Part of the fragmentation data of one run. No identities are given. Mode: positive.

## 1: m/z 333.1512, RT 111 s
[57.0705,31];
[64.9861,28];
[84.9600,39];
[100.0352,28];
[135.0030,425];
[149.0602,213];
[219.9750,31];
[227.2006,386];
[236.9655,38];
[293.2198,36];
[293.8920,36];
[304.9161,40];
[312.8771,40];
[314.8779,71];
[316.0110,51];
[320.8893,167];
[321.3525,39];
[321.8861,52];
[330.3916,41];
[330.8853,64];
[333.1515,999]

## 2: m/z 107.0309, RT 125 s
[56.9653,502];
[60.9581,21];
[60.9870,42];
[62.0023,27];
[64.9551,59];
[68.9525,34];
[70.0655,25];
[74.9756,40];
[75.0100,161];
[78.9973,138];
[79.0544,45];
[80.0497,68];
[81.0336,43];
[82.0177,26];
[83.0130,22];
[84.0152,538];
[84.9600,24];
[87.0041,22];
[88.0757,32];
[88.9526,76];
[89.0419,21];
[91.0230,23];
[93.0203,225];
[97.0076,999]

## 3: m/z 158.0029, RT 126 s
[78.9972,95];
[97.0076,403];
[106.9920,472];
[125.0025,999];
[128.9506,21]

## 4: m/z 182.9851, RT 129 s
[56.9653,34];
[84.0446,47];
[84.9598,999];
[86.0965,29];
[102.9703,220];
[113.9637,23];
[116.0019,27];
[120.9808,86];
[125.9863,60];
[126.0550,105];
[126.0913,41];
[134.0125,35];
[143.9969,216];
[144.0656,28];
[156.1022,24];
[162.0075,178];
[174.9850,145];
[180.0184,20]

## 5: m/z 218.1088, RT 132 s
[56.9653,44];
[72.0811,36];
[84.9598,299];
[88.9526,40];
[95.0493,38];
[102.9704,64];
[105.0335,34];
[131.0017,54];
[149.0124,162];
[162.9206,41];
[167.0232,36];
[172.1332,35];
[172.9524,53];
[177.0072,83];
[180.9311,82];
[182.9358,109];
[191.9415,282];
[192.9408,76];
[194.9434,225];
[199.9967,66];
[200.1282,999];
[200.1649,60];
[200.9260,110];
[200.9467,193];
[201.1321,63];
[201.9455,43];
[208.9268,49];
[218.1084,521]

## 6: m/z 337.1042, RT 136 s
[84.9598,37];
[121.9991,16];
[133.0850,16];
[232.7946,15];
[258.9387,26];
[268.9217,21];
[272.8845,22];
[286.9321,160];
[290.8965,628];
[291.8974,101];
[294.9186,66];
[295.9168,198];
[296.9156,177];
[300.8820,22];
[308.9075,635];
[309.9065,77];
[310.8827,18];
[313.9268,89];
[314.8815,181];
[314.9266,373];
[318.9039,73];
[319.9376,22];
[320.8853,20];
[326.9181,23];
[332.8904,65];
[334.8856,20];
[337.1043,999]

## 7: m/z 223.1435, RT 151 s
[56.9654,29];
[73.0287,49];
[84.9598,81];
[110.0600,35];
[113.9638,28];
[121.0649,31];
[136.1122,32];
[138.0555,28];
[155.9748,63];
[158.9700,47];
[159.9686,23];
[174.9845,103];
[176.9807,999];
[177.0069,39];
[177.9559,27];
[177.9807,35];
[181.1338,38];
[181.9861,77];
[182.9028,24];
[182.9971,53];
[184.9693,39];
[194.9913,189];
[195.1485,62];
[199.9966,943];
[200.9718,50];
[201.0092,88];
[219.0172,27];
[223.1439,78]

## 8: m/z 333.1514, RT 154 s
[84.9598,29];
[135.0033,308];
[149.0595,254];
[150.0641,45];
[193.1454,26];
[227.2006,370];
[236.9657,42];
[294.9287,33];
[302.8937,50];
[316.0123,52];
[329.8928,38];
[333.1516,999]

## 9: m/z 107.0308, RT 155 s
[56.9653,616];
[62.0021,42];
[64.9551,121];
[70.0656,32];
[71.0075,38];
[74.9757,72];
[75.0099,243];
[78.9973,127];
[79.0544,47];
[80.0497,93];
[81.0339,28];
[82.0178,24];
[83.0131,34];
[84.0151,901];
[84.9600,23];
[86.0258,28];
[88.0757,34];
[88.9526,55];
[92.0183,36];
[93.0203,352];
[97.0076,999]

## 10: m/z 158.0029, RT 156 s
[78.9972,96];
[97.0076,413];
[106.9920,484];
[125.0025,999]

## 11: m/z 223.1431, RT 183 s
[73.0286,22];
[84.9598,50];
[113.9636,30];
[136.1121,30];
[141.9587,22];
[155.9748,61];
[158.9695,41];
[158.9967,27];
[159.9690,35];
[174.9840,66];
[175.9848,26];
[176.9807,999];
[177.0065,35];
[177.9564,25];
[177.9805,21];
[181.9864,68];
[182.9025,26];
[184.9694,26];
[194.1178,21];
[194.9913,172];
[195.1492,48];
[199.9966,938];
[200.9736,39];
[200.9953,29];
[201.0072,52];
[223.1441,47]

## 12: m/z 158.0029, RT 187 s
[78.9972,94];
[97.0076,398];
[106.9919,454];
[125.0025,999]

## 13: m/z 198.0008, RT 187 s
[84.9598,38];
[106.9920,57];
[125.0026,132];
[156.9745,85];
[158.0030,64];
[174.9851,999];
[175.9556,36];
[175.9842,25];
[176.0133,36];
[179.9904,44];
[198.0010,381]

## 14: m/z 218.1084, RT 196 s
[56.9653,41];
[72.0812,34];
[84.9598,175];
[88.9526,36];
[94.0413,49];
[95.0491,46];
[102.9702,37];
[105.0334,55];
[125.0054,62];
[131.0016,55];
[149.0123,164];
[162.9211,46];
[167.0227,38];
[172.1335,31];
[172.9530,82];
[177.0070,97];
[180.9311,55];
[191.9415,136];
[194.9437,82];
[199.9959,65];
[200.1281,999];
[200.1649,39];
[200.9260,51];
[200.9466,58];
[201.1317,47];
[208.9548,35];
[218.1083,479]

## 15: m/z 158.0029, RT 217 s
[78.9972,95];
[97.0076,412];
[106.9920,456];
[125.0025,999]

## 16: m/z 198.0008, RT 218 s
[84.9598,55];
[97.0076,32];
[106.9920,102];
[125.0026,219];
[156.9745,80];
[158.0030,107];
[174.9850,999];
[175.9555,38];
[175.9839,23];
[176.0133,63];
[179.9904,40];
[184.9605,24];
[198.0009,347]

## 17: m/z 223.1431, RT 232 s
[73.0286,22];
[84.9600,35];
[89.0596,21];
[113.9637,35];
[136.1118,21];
[141.9584,26];
[155.9750,38];
[158.9699,48];
[158.9969,20];
[159.9691,38];
[174.9844,64];
[176.9807,999];
[177.0067,32];
[177.9799,36];
[181.9858,67];
[182.9024,25];
[194.9912,140];
[195.1492,33];
[199.9966,990];
[200.9719,29];
[200.9973,47];
[223.1433,68]

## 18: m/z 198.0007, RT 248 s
[84.9598,74];
[97.0077,41];
[106.9919,146];
[125.0025,334];
[156.9743,78];
[158.0029,149];
[170.1175,30];
[174.9850,999];
[175.9556,61];
[175.9838,21];
[176.0132,96];
[179.9902,46];
[184.9610,24];
[198.0009,380]

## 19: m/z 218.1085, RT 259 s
[56.9653,43];
[72.0811,47];
[81.0336,46];
[84.0809,25];
[84.9598,117];
[94.0413,120];
[95.0492,90];
[102.9705,22];
[105.0333,90];
[125.0057,157];
[131.0016,55];
[131.0639,59];
[149.0122,166];
[154.9417,45];
[167.0226,23];
[172.0752,23];
[172.1331,45];
[172.9530,143];
[177.0063,86];
[180.9309,52];
[190.9630,25];
[191.9415,91];
[199.9968,57];
[200.1281,999];
[200.9264,49];
[200.9470,24];
[201.1309,48];
[218.1083,586]

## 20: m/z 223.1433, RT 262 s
[84.9598,27];
[113.9637,47];
[141.9586,40];
[155.9745,41];
[158.9699,34];
[159.9694,51];
[174.9833,37];
[176.9806,999];
[177.0064,27];
[177.9561,27];
[177.9806,27];
[181.9858,59];
[182.9025,22];
[194.9910,192];
[195.1496,32];
[199.9965,920];
[200.9732,45];
[200.9974,37];
[223.1431,44]

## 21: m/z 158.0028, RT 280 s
[78.9972,72];
[84.9598,27];
[97.0076,384];
[102.0913,75];
[106.9919,412];
[112.1120,34];
[125.0025,999]

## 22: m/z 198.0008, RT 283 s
[72.0810,24];
[84.9598,126];
[86.0964,25];
[97.0077,69];
[106.9920,188];
[125.0025,491];
[156.9743,71];
[158.0029,238];
[163.9632,33];
[166.9503,26];
[170.1174,37];
[174.9850,999];
[175.9558,70];
[175.9845,21];
[176.0131,134];
[179.9906,47];
[184.9608,46];
[198.0008,413]

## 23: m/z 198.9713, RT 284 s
[74.0967,47];
[78.9973,41];
[84.9598,165];
[97.0076,151];
[100.0757,20];
[102.9702,29];
[106.9920,447];
[125.0025,999];
[128.9507,20];
[156.9746,43];
[158.0030,461];
[158.1541,24];
[161.9583,23];
[163.9623,26];
[166.9505,21];
[174.9850,406];
[175.9554,110];
[175.9843,39];
[176.0132,251];
[176.9807,103];
[184.9607,70]

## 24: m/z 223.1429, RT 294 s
[73.0287,21];
[84.9599,36];
[113.9637,78];
[131.9743,26];
[141.9587,61];
[149.0235,86];
[155.9744,71];
[156.9826,24];
[158.9708,47];
[159.9696,61];
[174.9854,33];
[176.9807,999];
[177.9561,63];
[177.9796,45];
[181.1335,20];
[181.9862,68];
[182.9026,31];
[194.9910,175];
[195.1499,39];
[199.9966,958];
[200.9731,46];
[200.9959,50];
[223.1443,57]

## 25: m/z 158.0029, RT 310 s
[56.9653,23];
[78.9972,74];
[84.9598,36];
[86.0965,30];
[90.9767,20];
[97.0076,380];
[102.0913,31];
[106.9920,415];
[112.1121,70];
[125.0025,999]

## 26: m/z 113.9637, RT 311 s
[62.0242,38];
[70.0290,44];
[71.0294,999];
[72.9374,70];
[80.0345,171];
[84.9598,23];
[90.9477,31];
[96.0080,30];
[100.0242,49]

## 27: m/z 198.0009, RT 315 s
[72.0813,27];
[84.9599,204];
[86.0966,39];
[97.0076,105];
[102.9703,55];
[106.9920,281];
[125.0026,741];
[152.1069,36];
[154.9568,22];
[156.9742,80];
[158.0030,356];
[161.9581,49];
[163.9628,86];
[170.1176,90];
[174.9850,999];
[175.9555,107];
[176.0132,190];
[179.9907,41];
[180.1018,35];
[184.9612,69];
[198.0010,433]

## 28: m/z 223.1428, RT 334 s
[84.9598,31];
[89.0598,31];
[113.9638,173];
[131.9744,47];
[141.9585,108];
[155.9748,139];
[156.9826,34];
[158.9702,33];
[159.9692,143];
[176.9807,999];
[177.9561,64];
[177.9801,52];
[181.9860,50];
[194.9910,154];
[195.1495,55];
[199.9966,962];
[200.9727,89];
[200.9965,59];
[223.1446,56]

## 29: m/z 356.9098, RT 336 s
[81.0699,32];
[84.0808,25];
[90.9767,999];
[95.0854,47];
[103.0748,26];
[133.0747,26];
[133.0857,30];
[220.9348,727];
[288.9206,206];
[320.8600,126];
[334.7256,28]

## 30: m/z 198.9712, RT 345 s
[74.0967,147];
[78.9971,46];
[84.9598,241];
[86.0964,48];
[97.0076,190];
[100.0756,36];
[102.9701,38];
[106.9920,454];
[125.0026,999];
[128.9505,37];
[158.0030,535];
[158.1542,35];
[163.9634,61];
[166.9500,39];
[174.9850,196];
[175.9553,124];
[176.0132,251];
[176.9809,112];
[181.0972,32];
[184.9602,54];
[194.9913,30]

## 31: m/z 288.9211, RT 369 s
[90.9766,999];
[220.9348,255];
[227.2010,22]

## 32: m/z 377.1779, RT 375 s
[61.9492,46];
[63.9690,43];
[64.0516,42];
[84.0812,49];
[89.0595,54];
[125.0053,52];
[151.1117,49];
[151.9748,47];
[227.2003,734];
[272.8881,76];
[290.8961,999];
[308.9075,617];
[377.1784,880]

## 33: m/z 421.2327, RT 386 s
[86.0963,73];
[146.9820,499];
[221.0545,116];
[227.2000,528];
[321.1101,56];
[321.1424,395];
[421.2312,999]

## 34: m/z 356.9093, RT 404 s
[81.0700,22];
[90.9767,999];
[158.9644,26];
[220.9348,550];
[288.9227,224];
[320.8596,77]

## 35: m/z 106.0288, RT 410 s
[56.9653,240];
[59.0689,39];
[60.0450,39];
[64.0162,24];
[64.9277,112];
[64.9551,999];
[70.0655,26];
[74.0079,25];
[75.0100,38];
[79.0543,49];
[82.9346,23];
[83.0130,474];
[84.0152,174];
[84.9599,49];
[88.0757,46];
[89.0420,40];
[92.0183,327];
[93.0205,43];
[95.0496,28];
[101.0238,26]

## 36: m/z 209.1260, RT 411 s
[56.9653,21];
[84.9598,999];
[85.9631,46];
[102.9703,201];
[112.0759,24];
[120.9808,81];
[125.9862,127];
[143.9969,362];
[145.0005,39];
[150.1280,20];
[162.0073,36];
[186.9648,27];
[209.1263,129]

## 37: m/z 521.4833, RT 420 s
[86.0966,386];
[283.2635,89];
[316.9104,80];
[351.9743,80];
[359.9313,90];
[436.3912,626];
[521.4833,999]

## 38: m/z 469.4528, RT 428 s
[70.9522,46];
[77.9321,45];
[86.0964,69];
[110.8641,63];
[135.0029,196];
[219.7886,51];
[232.0795,53];
[397.9001,61];
[469.4513,999]

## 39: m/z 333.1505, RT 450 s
[53.9315,37];
[75.1004,36];
[90.9767,39];
[129.9876,74];
[135.0029,429];
[149.0595,479];
[150.0626,105];
[152.1590,46];
[227.2011,525];
[236.9655,54];
[333.1512,999]

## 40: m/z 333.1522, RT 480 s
[53.0695,35];
[90.9764,41];
[116.1368,38];
[119.9888,42];
[129.9873,250];
[135.0028,249];
[149.0598,394];
[150.0634,52];
[171.0159,47];
[197.9750,53];
[227.2010,339];
[333.1516,999]

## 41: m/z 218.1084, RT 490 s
[72.0812,38];
[80.9480,40];
[82.0655,25];
[82.9451,312];
[84.0808,30];
[87.0444,36];
[90.9767,48];
[94.9319,23];
[172.1335,54];
[190.0852,37];
[198.0775,26];
[200.1281,999];
[208.1701,31];
[218.1083,804]

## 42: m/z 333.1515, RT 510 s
[62.9824,62];
[90.9770,80];
[129.9876,477];
[138.0911,39];
[149.0600,204];
[197.9772,42];
[227.2015,301];
[291.8648,59];
[333.1514,999]

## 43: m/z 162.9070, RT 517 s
[105.0337,999];
[121.0648,705];
[162.9073,642]

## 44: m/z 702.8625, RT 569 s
[57.0339,47];
[59.0496,258];
[90.9767,494];
[146.0211,31];
[158.9641,586];
[184.0743,104];
[226.9516,999];
[362.9268,148];
[368.2358,33];
[430.9135,38]

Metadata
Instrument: Q Exactive
Study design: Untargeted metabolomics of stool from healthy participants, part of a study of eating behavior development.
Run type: blank
Method: C18 RP-UHPLC, Q Exactive, positive mode
Project: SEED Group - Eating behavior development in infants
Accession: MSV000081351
